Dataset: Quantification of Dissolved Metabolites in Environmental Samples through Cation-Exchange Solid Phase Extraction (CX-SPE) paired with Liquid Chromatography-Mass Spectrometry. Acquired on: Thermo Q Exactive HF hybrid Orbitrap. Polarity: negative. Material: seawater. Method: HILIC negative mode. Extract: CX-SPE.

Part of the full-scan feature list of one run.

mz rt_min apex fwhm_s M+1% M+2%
109.941 6.22 4.4e4 49 - -
145.983 6.22 3.9e4 18 - -
229.084 6.22 3.8e4 16 - -
178.062 6.22 3.4e4 30 - -
212.018 6.24 7.1e4 82 - -
223.018 6.24 6.5e4 11 - -
84.044 6.24 5.6e4 16 - -
227.125 6.24 5.2e4 4 - -
129.030 6.24 3.8e4 27 - -
250.145 6.24 3.7e4 23 - -
254.013 6.25 8.3e4 18 - -
94.997 6.25 4.1e4 16 - -
210.078 6.27 1.2e5 13 - -
227.105 6.27 6.2e4 16 - -
183.983 6.27 6.1e4 24 - -
205.050 6.27 4.7e4 77 - -
155.035 6.27 4.4e4 14 - -
242.105 6.27 4.3e4 13 - -
215.068 6.27 3.6e4 7 - -
255.100 6.27 3.4e4 14 - -
227.122 6.30 5.7e4 11 - -
328.156 6.30 4.0e4 56 - -
238.108 6.31 2.3e5 155 - -
187.073 6.31 5.7e4 32 - -
149.046 6.33 1.3e5 9 - -
109.051 6.33 7.6e4 20 - -
94.962 6.33 4.4e4 65 - -
61.036 6.33 4.2e4 10 - -
172.070 6.33 4.1e4 13 - -
227.057 6.33 4.0e4 16 - -
117.055 6.35 8.2e4 42 - -
129.055 6.35 8.0e4 97 - -
133.065 6.35 7.2e4 23 - -
379.138 6.35 5.4e4 22 - -
203.997 6.35 5.1e4 12 - -
503.208 6.35 4.0e4 30 - -
90.009 6.41 2.4e5 5 - -
144.056 6.41 2.0e5 10 - -
116.024 6.41 1.6e5 6 - -
140.985 6.41 1.3e5 19 - -
216.089 6.41 1.1e5 8 - -
160.051 6.41 1.1e5 6 - -
119.060 6.41 1.0e5 28 - -
183.067 6.41 9.3e4 7 - -
133.040 6.41 9.3e4 12 - -
133.059 6.41 8.3e4 12 - -
76.987 6.41 8.0e4 8 - -
148.062 6.41 7.4e4 16 - -
104.024 6.41 7.4e4 7 - -
199.073 6.41 7.4e4 27 - -
211.074 6.41 6.6e4 26 - -
76.003 6.41 6.4e4 11 - -
230.105 6.41 6.4e4 19 - -
151.062 6.41 6.2e4 8 - -
94.040 6.41 5.9e4 24 - -
176.082 6.41 5.7e4 8 - -
134.059 6.41 5.0e4 11 - -
176.057 6.41 4.8e4 7 - -
193.073 6.41 4.4e4 10 - -
243.100 6.41 4.1e4 8 - -
241.085 6.41 4.0e4 10 - -
199.062 6.41 3.8e4 11 - -
61.009 6.41 3.5e4 12 - -
112.039 6.42 5.5e4 18 - -
61.004 6.42 5.0e4 16 - -
257.240 6.42 4.4e4 38 - -
215.093 6.42 3.9e4 22 - -
125.899 6.44 4.6e4 8 - -
227.105 6.44 4.5e4 7 - -
146.054 6.44 4.3e4 15 - -
167.053 6.46 1.3e5 33 - -
115.050 6.46 3.5e4 21 - -
79.029 6.50 8.6e4 31 - -
94.004 6.50 3.7e4 14 - -
269.103 6.52 5.1e4 42 - -
147.019 6.55 4.5e4 92 - -
166.014 6.55 4.3e4 30 - -
185.154 6.55 4.1e4 22 - -
227.120 6.57 5.8e4 7 - -
188.994 6.58 5.4e4 19 - -
79.956 6.60 2.1e5 68 - -
169.833 6.60 7.6e4 15 - -
61.115 6.61 1.9e5 8 - -
61.003 6.61 7.7e4 8 - -
212.877 6.61 5.7e4 18 - -
211.277 6.61 5.7e4 32 - -
100.960 6.61 4.8e4 76 - -
189.491 6.61 4.2e4 12 - -
167.001 6.63 4.5e4 10 - -
167.053 6.64 1.1e5 8 - -
221.082 6.66 3.5e4 10 - -
122.035 6.68 2.4e5 5 - -
108.019 6.68 1.5e5 4 - -
93.008 6.68 1.5e5 4 - -
76.987 6.68 8.3e4 3 - -
123.019 6.68 4.7e4 15 - -
142.040 6.68 4.4e4 5 - -
203.001 6.68 4.3e4 13 - -
149.083 6.68 4.3e4 7 - -
162.030 6.68 3.8e4 9 - -
